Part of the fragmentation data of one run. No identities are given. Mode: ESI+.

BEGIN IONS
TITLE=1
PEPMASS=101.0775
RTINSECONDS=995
80.231 20
98.983 100
98.999 77
END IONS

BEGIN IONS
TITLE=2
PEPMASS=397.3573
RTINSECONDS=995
93.080 8
105.033 7
121.101 7
142.942 8
172.105 8
207.228 8
221.982 11
268.103 7
303.175 7
304.966 8
355.159 32
356.161 18
357.145 100
359.144 19
360.302 7
373.157 14
375.157 7
377.203 8
384.071 7
394.084 10
395.205 9
395.314 11
END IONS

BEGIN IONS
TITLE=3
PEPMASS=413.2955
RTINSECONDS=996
171.006 16
189.014 32
190.020 7
271.163 28
301.140 100
301.187 10
301.203 7
302.143 16
302.156 11
319.154 10
355.153 10
357.145 37
373.118 13
375.145 8
377.079 7
393.157 7
395.321 9
395.326 13
398.182 9
411.306 12
411.325 18
411.345 28
END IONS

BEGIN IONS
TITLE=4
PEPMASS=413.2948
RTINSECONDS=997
97.100 5
111.115 5
141.069 5
143.050 5
177.130 6
189.016 14
189.175 9
272.157 9
282.272 7
301.142 100
301.165 15
301.187 10
302.141 10
302.152 12
327.894 5
342.158 8
357.147 29
357.171 7
358.135 7
379.363 5
395.381 7
411.322 11
END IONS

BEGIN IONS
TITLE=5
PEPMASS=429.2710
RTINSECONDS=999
91.053 38
97.061 40
133.103 68
147.080 45
167.099 44
178.980 33
179.064 45
225.024 35
231.973 42
243.975 33
265.216 37
306.141 33
331.981 33
339.696 37
343.096 40
360.145 42
395.102 35
398.285 47
411.179 60
415.254 100
427.065 37
427.254 76
END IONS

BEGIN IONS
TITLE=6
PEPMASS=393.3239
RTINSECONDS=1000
117.092 3
149.024 100
150.027 14
167.034 17
183.212 9
375.347 3
END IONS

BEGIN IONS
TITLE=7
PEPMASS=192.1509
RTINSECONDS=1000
89.046 8
90.044 5
97.073 8
105.070 100
106.075 6
107.048 26
108.090 6
108.903 6
108.924 6
118.038 9
119.053 7
120.077 5
121.967 4
133.065 43
134.070 7
135.045 52
135.054 13
135.064 9
160.055 5
166.957 5
168.961 5
174.125 5
END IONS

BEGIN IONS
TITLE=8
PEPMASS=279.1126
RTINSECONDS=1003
95.000 8
96.048 5
121.031 11
133.016 5
149.024 100
150.025 11
167.031 8
168.039 10
169.068 4
171.035 9
173.080 4
183.030 7
201.045 8
201.055 13
202.051 8
209.079 5
219.055 39
220.061 8
223.129 5
233.928 5
240.024 4
260.162 4
END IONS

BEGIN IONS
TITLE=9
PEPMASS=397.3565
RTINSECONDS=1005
99.045 5
107.072 6
109.101 5
114.050 6
125.130 5
133.085 5
147.027 5
151.061 7
161.097 6
195.121 6
293.855 5
315.160 5
317.270 5
357.146 100
357.180 5
358.143 5
359.134 6
375.182 5
378.323 5
381.300 10
391.070 5
393.800 6
END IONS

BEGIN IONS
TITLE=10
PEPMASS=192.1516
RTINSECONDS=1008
79.052 9
89.039 15
90.046 13
94.037 4
103.054 10
104.052 3
105.070 61
105.082 11
106.071 13
107.048 41
107.058 11
108.917 3
118.045 5
119.043 8
132.077 3
133.064 74
134.066 20
135.044 100
135.068 4
136.049 6
176.123 3
176.133 3
END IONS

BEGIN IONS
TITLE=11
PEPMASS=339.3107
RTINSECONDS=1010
81.075 100
83.047 78
105.070 61
119.955 69
133.103 83
135.004 72
180.972 61
192.092 78
210.063 67
218.068 67
243.903 67
249.133 69
261.116 100
266.194 67
271.067 78
279.215 64
281.085 72
291.194 72
303.306 81
306.218 83
315.125 86
322.192 67
END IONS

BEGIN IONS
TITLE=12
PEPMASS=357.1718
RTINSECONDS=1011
91.055 29
93.068 34
111.049 36
111.123 32
119.088 32
133.085 29
142.937 31
192.931 32
225.026 33
288.157 38
293.139 34
295.021 33
299.084 33
301.073 32
302.986 31
304.231 41
315.147 55
341.070 80
341.075 62
355.158 100
355.281 89
355.324 42
END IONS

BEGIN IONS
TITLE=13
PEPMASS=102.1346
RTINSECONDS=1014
70.300 19
73.613 19
79.056 39
81.290 39
100.075 100
END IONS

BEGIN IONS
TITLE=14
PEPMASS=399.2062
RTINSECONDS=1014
80.951 8
90.974 8
106.101 9
107.994 8
123.941 9
142.940 8
151.154 7
169.191 9
203.095 8
213.975 8
256.183 10
264.076 8
283.260 14
297.231 9
340.159 8
357.148 37
357.177 10
358.151 16
359.109 8
397.241 9
397.329 100
397.358 18
END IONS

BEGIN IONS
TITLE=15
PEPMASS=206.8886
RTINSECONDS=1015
87.116 3
91.053 17
103.057 7
105.073 8
107.049 32
115.051 7
118.069 9
119.094 8
120.065 5
122.073 7
147.078 20
148.977 4
149.060 100
150.064 9
161.147 7
164.109 6
177.124 9
188.147 5
189.970 5
205.169 9
205.180 6
END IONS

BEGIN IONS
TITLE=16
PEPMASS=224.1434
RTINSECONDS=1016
77.039 6
79.054 6
91.054 43
92.061 4
93.070 49
94.074 7
103.054 5
119.050 12
121.065 44
122.068 4
135.043 4
163.041 4
165.055 100
165.080 6
166.058 8
END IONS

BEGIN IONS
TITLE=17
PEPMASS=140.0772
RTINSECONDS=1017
78.931 9
97.008 12
98.006 10
100.015 9
102.948 8
102.965 11
106.015 18
112.047 10
115.965 8
116.971 100
117.946 14
117.968 9
117.984 16
118.969 9
126.974 10
132.969 13
132.981 7
133.977 17
134.042 9
135.956 21
135.974 8
136.977 10
END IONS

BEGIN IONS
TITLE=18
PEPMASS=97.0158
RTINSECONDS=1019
72.936 44
87.005 49
89.952 100
END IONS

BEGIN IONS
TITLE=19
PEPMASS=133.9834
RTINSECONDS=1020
74.939 18
76.936 19
84.948 24
90.901 17
91.005 21
93.956 41
94.037 29
98.010 30
105.038 26
106.018 23
106.989 32
107.011 100
110.018 32
110.914 22
114.045 58
116.966 43
117.047 25
117.956 50
120.966 18
121.965 86
128.953 26
131.952 25
END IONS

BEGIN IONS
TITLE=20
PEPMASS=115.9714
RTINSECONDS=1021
72.937 33
74.934 34
83.928 57
83.936 59
87.003 39
90.947 100
91.002 50
92.947 37
93.126 30
94.944 43
98.009 53
98.937 41
99.949 42
102.950 74
105.037 72
106.944 70
107.023 58
108.949 32
111.106 18
111.974 32
END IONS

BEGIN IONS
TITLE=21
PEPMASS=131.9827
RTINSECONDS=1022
83.931 20
88.949 12
90.018 16
90.904 11
90.947 29
92.902 15
97.003 42
97.011 20
97.080 9
103.921 16
104.910 17
106.015 17
107.013 32
108.912 14
113.963 34
114.943 13
116.986 30
118.969 30
119.957 35
121.968 100
125.958 20
129.955 13
END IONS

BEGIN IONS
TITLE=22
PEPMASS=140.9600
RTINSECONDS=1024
83.931 100
84.965 27
85.009 30
85.940 38
86.010 31
88.934 66
96.026 25
96.042 26
97.010 28
99.944 27
101.936 72
106.016 26
115.962 50
116.972 41
118.944 87
118.969 27
119.950 23
119.963 45
131.948 24
133.971 26
135.958 43
136.954 40
END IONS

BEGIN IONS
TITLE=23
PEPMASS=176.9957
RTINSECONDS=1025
84.965 15
92.902 21
102.949 17
106.994 15
118.937 13
119.049 19
119.953 14
120.961 16
128.063 13
129.963 13
130.964 17
133.069 18
135.054 17
137.039 100
137.054 25
138.032 15
142.993 17
149.985 19
150.960 16
153.960 15
157.014 24
159.964 18
END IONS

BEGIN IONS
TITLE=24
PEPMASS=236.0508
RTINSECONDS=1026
106.991 35
107.951 15
118.942 18
125.002 36
136.957 25
153.095 15
153.975 20
158.973 40
159.972 16
162.027 15
175.020 26
175.997 15
176.986 100
177.984 34
190.967 16
193.025 73
194.998 19
198.939 16
200.000 38
201.865 15
219.874 19
225.884 26
END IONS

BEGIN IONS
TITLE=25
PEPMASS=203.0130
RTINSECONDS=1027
106.967 23
113.963 71
114.985 22
118.942 20
120.960 34
125.960 69
129.956 33
130.965 47
131.977 100
132.992 36
133.975 51
136.952 50
139.072 22
141.958 75
146.961 36
148.991 40
154.966 41
155.974 25
159.971 65
164.989 20
176.986 76
177.979 51
END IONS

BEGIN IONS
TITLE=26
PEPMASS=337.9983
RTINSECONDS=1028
197.891 17
198.848 14
209.892 13
215.910 11
217.898 14
218.863 12
226.896 22
233.865 15
253.878 9
254.881 20
271.838 14
272.854 100
272.874 11
273.839 10
274.844 33
274.868 25
276.870 10
286.882 9
294.862 11
295.888 10
295.917 16
300.873 13
END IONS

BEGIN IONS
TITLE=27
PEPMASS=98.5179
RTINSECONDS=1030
72.936 100
74.935 24
87.005 85
89.047 33
89.938 49
90.944 47
92.947 19
94.023 26
94.944 19
END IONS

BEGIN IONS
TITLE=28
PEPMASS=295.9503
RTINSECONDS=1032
91.052 25
148.954 30
195.872 29
213.892 46
213.924 28
214.966 24
215.892 28
224.929 57
232.902 26
243.848 41
243.887 28
243.925 26
253.880 39
253.902 64
254.889 100
255.889 26
261.866 38
261.886 25
264.935 25
266.889 25
267.921 38
270.880 26
END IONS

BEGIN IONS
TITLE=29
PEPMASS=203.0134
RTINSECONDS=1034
84.958 23
90.948 55
102.945 26
107.950 28
113.963 79
120.956 32
131.973 33
132.960 19
136.953 34
141.960 18
147.988 14
148.978 30
148.992 48
158.979 16
159.969 100
159.980 32
164.984 26
168.017 16
176.986 72
177.980 61
178.995 23
187.992 15
END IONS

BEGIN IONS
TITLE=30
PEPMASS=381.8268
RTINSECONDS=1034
180.887 11
208.881 12
213.881 10
226.893 100
227.897 15
243.893 12
254.886 10
256.894 16
277.905 12
280.865 9
282.899 11
293.945 10
295.908 13
295.929 12
296.934 11
298.875 16
302.824 9
310.921 9
327.888 9
338.973 10
354.809 17
354.818 16
END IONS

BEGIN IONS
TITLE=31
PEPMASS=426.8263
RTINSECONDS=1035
215.906 46
226.892 68
283.800 25
285.815 17
301.809 33
302.819 29
302.834 26
304.816 24
314.818 25
325.826 24
330.812 47
333.825 19
336.802 100
337.814 26
337.831 18
338.804 16
352.815 16
354.811 38
354.822 48
364.924 36
399.808 18
401.803 16
END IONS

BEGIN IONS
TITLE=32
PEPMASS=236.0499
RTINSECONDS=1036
100.968 6
106.993 7
121.045 6
125.004 16
132.995 14
135.952 12
136.954 10
146.984 6
153.955 9
158.975 22
158.986 6
159.977 9
162.969 6
176.985 100
177.985 19
179.014 10
194.993 17
195.936 6
197.982 6
200.001 14
204.978 8
216.139 6
END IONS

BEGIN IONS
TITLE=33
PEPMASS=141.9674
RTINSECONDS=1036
84.948 18
84.960 49
89.938 23
90.948 20
98.062 24
101.941 19
102.948 24
102.970 19
104.961 26
106.944 25
113.964 35
117.958 27
118.944 89
119.945 19
119.955 26
120.956 23
128.948 42
131.950 27
131.972 36
132.947 29
133.932 23
136.954 100
END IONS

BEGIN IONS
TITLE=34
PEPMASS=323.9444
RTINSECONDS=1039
180.890 25
197.889 49
198.898 70
201.889 60
213.901 25
215.898 56
216.866 33
226.896 96
227.892 38
228.890 52
249.905 45
251.888 57
253.877 36
254.878 38
258.884 60
265.897 27
270.875 39
271.884 42
271.895 36
273.872 28
275.890 100
282.889 41
END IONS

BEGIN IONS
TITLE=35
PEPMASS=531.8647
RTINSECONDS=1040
285.819 14
296.806 13
301.810 23
301.822 28
302.816 15
302.831 16
308.801 14
318.785 13
326.818 36
336.808 25
343.819 41
354.807 18
357.816 13
370.808 15
381.799 21
427.794 14
444.809 15
489.802 100
490.811 23
503.833 27
507.812 33
507.817 42
END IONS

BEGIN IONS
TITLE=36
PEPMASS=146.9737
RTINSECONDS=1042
90.905 24
90.948 26
91.052 11
102.949 19
103.035 22
112.115 22
116.971 17
119.980 20
121.027 41
121.040 65
121.929 6
121.966 100
122.012 10
123.964 44
128.955 11
131.980 12
136.875 12
137.892 6
END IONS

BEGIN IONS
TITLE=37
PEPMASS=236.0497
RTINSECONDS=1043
125.005 15
132.996 6
135.946 8
135.963 9
136.952 8
146.974 9
150.977 8
153.962 16
154.964 9
158.975 14
161.985 9
163.974 6
175.981 10
176.985 100
177.998 14
179.005 8
193.028 13
194.995 36
200.005 9
219.030 6
226.897 11
234.181 7
END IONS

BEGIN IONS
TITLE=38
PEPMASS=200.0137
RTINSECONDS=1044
102.946 11
106.944 11
108.958 14
113.964 63
114.987 10
117.960 10
129.981 11
130.982 15
131.975 51
131.987 13
132.973 13
132.994 30
141.958 18
146.961 12
148.974 24
149.987 10
154.960 11
159.971 100
162.968 10
176.993 10
177.979 23
182.983 16
END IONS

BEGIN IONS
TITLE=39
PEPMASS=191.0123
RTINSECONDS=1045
90.932 15
95.050 7
97.994 16
105.074 18
107.050 44
115.053 15
116.974 17
120.959 17
121.963 13
121.977 26
125.969 17
131.895 14
133.063 100
135.051 36
145.985 20
146.978 16
154.028 17
159.121 15
159.968 15
164.985 12
165.036 13
167.981 17
END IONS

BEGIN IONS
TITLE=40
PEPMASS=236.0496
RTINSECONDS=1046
72.938 7
108.023 6
108.957 10
125.005 17
131.006 8
135.946 22
135.970 12
136.955 13
148.990 14
149.986 10
153.948 6
153.959 12
158.973 11
174.988 9
175.995 7
176.984 100
177.005 12
177.992 18
180.972 6
193.023 7
194.997 21
195.020 6
END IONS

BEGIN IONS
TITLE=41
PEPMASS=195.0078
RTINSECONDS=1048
79.062 6
83.928 6
93.028 6
105.043 8
107.051 73
118.941 7
134.072 6
135.044 100
135.093 5
135.134 8
138.067 7
140.952 6
146.854 5
147.982 7
156.996 8
172.998 6
173.982 9
174.987 7
176.084 5
186.933 8
188.923 9
190.972 15
END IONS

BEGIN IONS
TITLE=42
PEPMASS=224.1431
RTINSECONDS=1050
77.038 9
89.042 10
91.056 40
93.070 38
93.080 17
94.072 34
103.050 18
103.063 10
115.051 10
117.065 11
119.046 14
120.144 9
121.064 59
122.068 9
135.042 15
159.966 13
163.042 10
165.054 100
166.050 10
166.068 10
180.970 10
200.975 15
END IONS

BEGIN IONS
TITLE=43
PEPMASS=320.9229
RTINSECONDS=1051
179.878 13
180.888 18
197.893 13
198.900 25
201.884 16
208.879 22
213.881 38
215.900 58
216.909 21
226.893 100
251.886 14
253.880 16
254.884 46
254.904 17
256.892 23
268.935 12
270.881 23
272.854 22
280.864 29
293.924 21
295.922 14
298.880 20
END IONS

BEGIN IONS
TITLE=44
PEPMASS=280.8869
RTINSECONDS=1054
90.948 25
108.959 16
131.980 15
135.945 40
135.960 14
136.955 73
148.988 16
149.022 100
153.955 81
154.965 24
162.971 31
165.992 27
176.986 29
177.984 28
177.994 13
179.000 82
196.001 32
197.006 31
219.060 18
238.050 30
239.048 14
279.094 100
END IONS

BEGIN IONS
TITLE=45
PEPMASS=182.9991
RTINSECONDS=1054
84.959 32
97.968 21
106.940 26
108.959 21
113.964 100
115.965 24
116.972 23
119.971 24
122.970 26
124.957 29
125.018 30
125.964 57
129.981 22
131.974 100
132.968 25
136.952 56
140.041 22
140.954 27
148.962 26
148.977 35
149.987 27
177.974 35
END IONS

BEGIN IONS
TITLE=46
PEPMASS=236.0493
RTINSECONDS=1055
90.948 13
124.998 16
130.978 11
135.973 29
136.951 13
148.992 11
153.954 25
158.982 11
159.987 12
162.970 13
176.986 100
177.021 13
178.998 9
179.003 15
179.006 9
193.995 11
194.990 10
195.009 13
202.999 15
207.002 10
211.951 14
219.033 20
END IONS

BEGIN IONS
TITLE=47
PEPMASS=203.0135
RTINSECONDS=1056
86.953 28
89.936 29
102.948 29
113.975 27
130.979 27
131.975 38
132.981 27
132.993 100
136.955 27
141.960 30
141.968 29
144.052 27
146.975 28
148.974 36
148.988 47
159.972 78
161.014 56
162.969 94
171.012 34
176.984 70
194.986 49
195.000 39
END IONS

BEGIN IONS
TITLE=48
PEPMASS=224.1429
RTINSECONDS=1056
79.053 5
89.037 5
91.053 35
93.070 35
93.092 5
95.049 5
105.045 9
107.072 5
118.942 5
121.066 37
125.960 4
134.987 4
148.007 4
154.174 6
159.964 4
161.011 4
165.055 100
165.081 7
171.018 5
176.985 5
206.104 6
222.112 6
END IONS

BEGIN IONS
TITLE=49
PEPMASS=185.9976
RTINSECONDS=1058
89.938 47
97.065 25
102.973 52
113.963 47
115.056 24
116.009 29
116.971 100
118.969 35
124.957 26
125.960 26
131.983 33
134.954 30
135.058 25
135.947 30
135.972 25
148.963 39
149.957 25
150.961 39
159.970 43
165.052 32
177.974 24
180.980 45
END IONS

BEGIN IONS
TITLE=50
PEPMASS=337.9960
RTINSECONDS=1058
180.898 39
198.900 68
199.075 23
211.043 22
215.899 50
215.912 23
221.991 24
222.889 24
226.888 62
238.887 24
239.925 32
251.893 23
253.878 100
253.910 23
266.912 30
272.855 31
277.892 23
281.919 32
282.885 30
296.939 32
298.811 30
316.984 23
END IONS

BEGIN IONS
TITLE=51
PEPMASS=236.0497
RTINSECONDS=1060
100.969 13
125.003 11
132.995 28
135.948 13
135.966 11
136.954 10
139.014 9
143.015 9
146.995 9
148.992 26
149.007 13
153.965 13
154.969 13
158.979 33
164.985 9
175.017 38
176.986 100
177.991 16
193.012 10
193.030 30
194.996 41
201.000 11
END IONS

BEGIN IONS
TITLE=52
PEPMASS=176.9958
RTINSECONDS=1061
76.930 5
92.904 19
93.039 12
110.914 24
111.984 20
116.949 11
118.944 19
118.989 23
130.986 19
132.958 24
133.078 26
135.954 7
140.978 31
146.975 20
148.989 100
149.175 12
149.989 21
END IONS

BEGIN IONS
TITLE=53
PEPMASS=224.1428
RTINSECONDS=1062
91.055 43
91.965 7
93.069 86
94.078 14
103.054 7
103.061 8
114.950 9
119.044 10
119.973 10
121.067 29
125.003 8
131.946 7
145.959 9
148.988 7
153.977 7
157.997 10
163.038 22
165.053 100
166.056 32
167.064 10
169.064 9
205.178 10
END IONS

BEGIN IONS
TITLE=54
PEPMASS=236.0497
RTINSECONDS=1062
90.946 12
100.965 7
106.990 11
117.957 13
125.001 17
130.981 11
133.064 8
135.938 7
135.971 10
136.954 8
148.994 34
149.062 7
149.980 7
152.995 26
169.973 7
171.026 8
175.020 17
176.986 100
176.997 20
177.983 11
194.988 8
194.999 16
END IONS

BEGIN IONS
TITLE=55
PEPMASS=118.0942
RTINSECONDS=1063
90.948 26
94.090 8
100.013 27
102.948 31
105.019 23
106.942 58
107.016 31
112.966 82
113.965 100
END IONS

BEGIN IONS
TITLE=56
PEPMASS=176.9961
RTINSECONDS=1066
91.056 21
106.993 15
114.987 13
125.003 13
133.002 16
135.942 17
137.041 100
137.054 13
139.036 10
147.966 14
147.982 10
148.989 38
150.981 11
160.990 14
170.055 12
END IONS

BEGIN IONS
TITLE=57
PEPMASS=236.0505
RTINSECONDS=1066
106.994 27
125.006 24
132.990 13
136.952 18
148.978 16
148.988 16
149.963 10
152.999 16
156.008 10
161.988 10
162.971 29
165.973 10
167.791 10
176.986 100
177.020 12
178.989 11
193.030 21
193.040 15
193.061 10
193.988 18
194.992 42
219.042 13
END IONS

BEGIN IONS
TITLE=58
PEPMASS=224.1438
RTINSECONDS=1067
77.041 12
91.056 30
93.069 90
94.074 18
103.054 17
119.049 11
121.065 52
121.079 10
122.068 10
129.993 11
132.963 11
134.969 10
155.976 11
156.991 10
160.973 11
164.977 12
165.055 100
165.099 10
166.066 11
171.014 10
178.974 10
206.161 10
END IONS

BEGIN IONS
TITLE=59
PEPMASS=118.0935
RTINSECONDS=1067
70.998 18
88.971 30
91.053 21
104.102 30
105.040 38
106.015 12
106.944 22
107.016 30
107.889 11
111.940 14
113.965 100
114.021 24
114.085 10
END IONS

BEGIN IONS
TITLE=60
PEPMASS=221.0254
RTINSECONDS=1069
101.964 13
106.970 14
107.946 17
108.975 12
116.974 24
118.943 52
118.952 20
118.993 15
130.979 30
132.993 17
135.946 29
135.960 23
136.953 89
153.956 100
154.962 29
160.973 12
162.969 18
165.056 20
178.975 21
178.994 18
180.980 20
216.903 15
END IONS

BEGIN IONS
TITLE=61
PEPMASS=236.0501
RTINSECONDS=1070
91.063 8
104.949 9
106.992 17
117.956 13
118.978 14
125.003 18
130.052 9
135.943 11
146.951 9
148.978 9
149.944 8
151.005 10
153.959 22
161.984 12
164.996 19
175.019 20
176.985 100
177.001 44
177.988 9
194.992 21
195.019 16
225.886 9
END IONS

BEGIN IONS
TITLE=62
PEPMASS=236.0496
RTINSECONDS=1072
97.023 10
113.063 20
116.029 9
116.949 9
125.005 23
130.014 10
134.960 10
134.987 9
135.945 15
135.967 17
136.948 10
149.061 13
153.953 17
153.999 13
158.976 18
164.993 10
175.013 10
176.985 100
177.054 11
177.988 10
191.007 10
194.995 14
END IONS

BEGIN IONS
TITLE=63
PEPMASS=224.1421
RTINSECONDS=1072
77.035 17
91.053 53
93.069 55
93.080 11
102.953 11
103.051 18
115.056 10
119.050 18
121.065 66
123.944 10
140.954 10
149.029 11
150.028 9
163.050 9
165.058 100
165.075 39
184.031 9
191.073 11
209.017 9
210.130 9
210.992 9
211.007 10
END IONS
